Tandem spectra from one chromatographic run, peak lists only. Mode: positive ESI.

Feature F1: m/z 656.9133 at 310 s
<peaks>
(102.068 23)
(124.081 24)
(131.071 14)
(133.087 100)
(144.076 43)
(155.100 17)
(166.092 24)
(177.113 66)
(188.105 12)
(221.138 28)
</peaks>

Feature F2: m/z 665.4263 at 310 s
<peaks>
(124.079 10)
(133.086 32)
(144.077 10)
(166.089 15)
(177.114 23)
(199.125 8)
(226.159 7)
(540.015 7)
(622.035 100)
(623.043 10)
</peaks>

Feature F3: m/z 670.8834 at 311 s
<peaks>
(102.068 26)
(124.080 41)
(133.087 100)
(146.094 21)
(155.100 33)
(175.098 17)
(177.114 49)
(199.126 15)
(221.140 13)
(670.884 30)
</peaks>

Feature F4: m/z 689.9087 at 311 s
<peaks>
(133.085 100)
(134.088 14)
(144.076 59)
(155.098 13)
(166.089 52)
(177.111 74)
(188.102 38)
(210.116 22)
(221.137 26)
(265.162 10)
</peaks>

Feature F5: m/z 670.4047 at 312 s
<peaks>
(102.066 29)
(124.079 32)
(133.085 100)
(146.092 26)
(155.098 26)
(168.105 6)
(177.111 59)
(199.124 15)
(221.137 8)
(622.026 12)
</peaks>

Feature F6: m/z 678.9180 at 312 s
<peaks>
(102.066 23)
(124.079 16)
(133.085 100)
(144.076 13)
(146.091 11)
(155.099 18)
(166.089 27)
(177.111 69)
(199.123 11)
(221.137 32)
</peaks>

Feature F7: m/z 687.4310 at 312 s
<peaks>
(129.100 15)
(133.084 100)
(134.088 20)
(144.075 61)
(146.092 13)
(166.089 53)
(177.111 92)
(178.114 16)
(188.101 29)
(221.137 31)
</peaks>

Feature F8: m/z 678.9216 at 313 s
<peaks>
(124.079 39)
(129.101 22)
(133.085 100)
(144.077 24)
(155.100 45)
(171.114 27)
(175.099 20)
(177.111 64)
(217.079 20)
(221.141 20)
</peaks>

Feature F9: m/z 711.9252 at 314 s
<peaks>
(102.066 11)
(129.102 12)
(133.086 100)
(144.077 65)
(166.090 49)
(177.112 69)
(178.115 11)
(188.103 31)
(210.116 14)
(221.139 23)
</peaks>

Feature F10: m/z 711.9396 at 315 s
<peaks>
(129.105 60)
(133.088 100)
(136.078 20)
(144.080 42)
(149.077 20)
(166.093 38)
(177.116 55)
(187.147 29)
(221.143 30)
(260.113 37)
</peaks>

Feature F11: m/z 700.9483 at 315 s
<peaks>
(124.083 14)
(129.103 24)
(133.089 100)
(136.077 13)
(144.079 23)
(155.102 12)
(166.094 13)
(177.115 65)
(188.106 12)
(221.144 17)
</peaks>

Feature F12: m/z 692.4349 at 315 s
<peaks>
(102.068 50)
(120.084 27)
(124.082 26)
(129.105 45)
(133.088 100)
(136.079 27)
(155.104 47)
(177.115 64)
(212.106 25)
(217.139 63)
</peaks>

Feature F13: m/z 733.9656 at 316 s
<peaks>
(120.085 55)
(129.107 78)
(133.091 100)
(136.080 68)
(144.082 47)
(166.094 66)
(172.121 43)
(177.117 73)
(217.145 78)
(223.115 26)
</peaks>

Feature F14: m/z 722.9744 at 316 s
<peaks>
(102.071 18)
(124.085 21)
(133.090 100)
(144.082 31)
(155.104 21)
(166.096 21)
(175.102 12)
(177.119 94)
(188.111 16)
(221.146 28)
</peaks>

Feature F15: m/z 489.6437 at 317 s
<peaks>
(102.071 28)
(131.066 18)
(133.091 100)
(144.081 81)
(166.095 27)
(174.078 20)
(177.119 79)
(188.109 20)
(221.148 20)
(437.253 19)
</peaks>

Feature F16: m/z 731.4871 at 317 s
<peaks>
(129.107 79)
(133.091 100)
(136.080 66)
(144.082 60)
(166.094 56)
(172.121 36)
(177.118 86)
(188.110 36)
(212.111 35)
(217.145 57)
</peaks>

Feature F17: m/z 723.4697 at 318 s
<peaks>
(124.085 26)
(129.105 100)
(133.090 84)
(136.080 34)
(144.082 42)
(155.102 48)
(173.131 23)
(175.099 24)
(177.118 79)
(185.101 31)
</peaks>

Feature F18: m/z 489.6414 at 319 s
<peaks>
(102.070 45)
(111.075 10)
(124.084 40)
(131.076 7)
(133.090 100)
(134.092 7)
(146.098 16)
(155.103 14)
(177.117 58)
(221.147 7)
</peaks>

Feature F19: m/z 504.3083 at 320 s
<peaks>
(102.070 25)
(124.083 20)
(133.087 100)
(139.053 17)
(144.078 38)
(146.096 16)
(166.091 34)
(177.115 50)
(188.106 20)
(196.089 19)
</peaks>

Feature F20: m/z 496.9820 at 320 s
<peaks>
(102.068 77)
(124.081 94)
(133.087 78)
(155.103 31)
(166.086 32)
(177.114 100)
(221.143 38)
(349.189 50)
(393.213 39)
(437.242 37)
</peaks>

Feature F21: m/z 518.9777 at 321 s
<peaks>
(102.067 15)
(124.080 10)
(133.086 100)
(144.076 38)
(152.059 10)
(166.090 20)
(177.113 55)
(188.103 11)
(221.138 15)
(393.211 12)
</peaks>

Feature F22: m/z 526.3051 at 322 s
<peaks>
(133.086 100)
(144.077 55)
(166.090 38)
(174.074 11)
(177.112 67)
(188.103 32)
(196.085 13)
(210.116 12)
(221.140 20)
(233.069 11)
</peaks>

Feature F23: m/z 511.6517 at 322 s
<peaks>
(102.067 32)
(111.073 11)
(124.081 31)
(133.086 100)
(144.077 21)
(146.094 18)
(177.112 64)
(221.139 15)
(393.212 11)
(481.263 15)
</peaks>

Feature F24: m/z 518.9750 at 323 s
<peaks>
(102.066 43)
(124.079 33)
(133.085 100)
(134.089 10)
(144.076 14)
(146.093 16)
(155.097 21)
(177.112 48)
(196.085 11)
(221.137 12)
</peaks>

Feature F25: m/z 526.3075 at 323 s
<peaks>
(102.067 37)
(124.080 24)
(133.085 100)
(144.076 21)
(146.093 19)
(155.098 16)
(166.088 13)
(177.111 52)
(221.137 12)
(437.234 10)
</peaks>

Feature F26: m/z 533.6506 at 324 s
<peaks>
(102.066 27)
(124.081 16)
(133.085 100)
(144.076 37)
(146.092 11)
(166.089 18)
(174.073 15)
(177.112 64)
(221.137 18)
(481.259 11)
</peaks>

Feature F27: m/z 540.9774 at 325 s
<peaks>
(102.067 24)
(124.080 15)
(133.085 100)
(144.076 61)
(146.094 14)
(166.089 38)
(177.111 71)
(188.105 12)
(221.137 28)
(265.162 13)
</peaks>

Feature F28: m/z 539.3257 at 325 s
<peaks>
(102.066 35)
(124.080 31)
(133.085 100)
(144.076 12)
(146.092 15)
(155.098 14)
(166.088 7)
(177.112 54)
(188.101 7)
(221.137 15)
</peaks>

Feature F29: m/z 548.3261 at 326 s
<peaks>
(102.067 26)
(124.080 27)
(133.085 100)
(144.076 49)
(146.093 14)
(166.089 43)
(177.111 71)
(188.102 17)
(221.138 25)
(525.289 11)
</peaks>

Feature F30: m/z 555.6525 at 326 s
<peaks>
(102.066 15)
(133.085 100)
(134.088 17)
(144.076 99)
(166.088 66)
(177.111 98)
(188.102 25)
(221.137 27)
(232.130 15)
(463.254 16)
</peaks>

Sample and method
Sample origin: Homo sapiens
Mass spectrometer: maXis
Method: aqueous extract, maXis
Material: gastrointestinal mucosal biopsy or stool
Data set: Human dataset
Keywords: Human, Gastrointestinal tract
Accession: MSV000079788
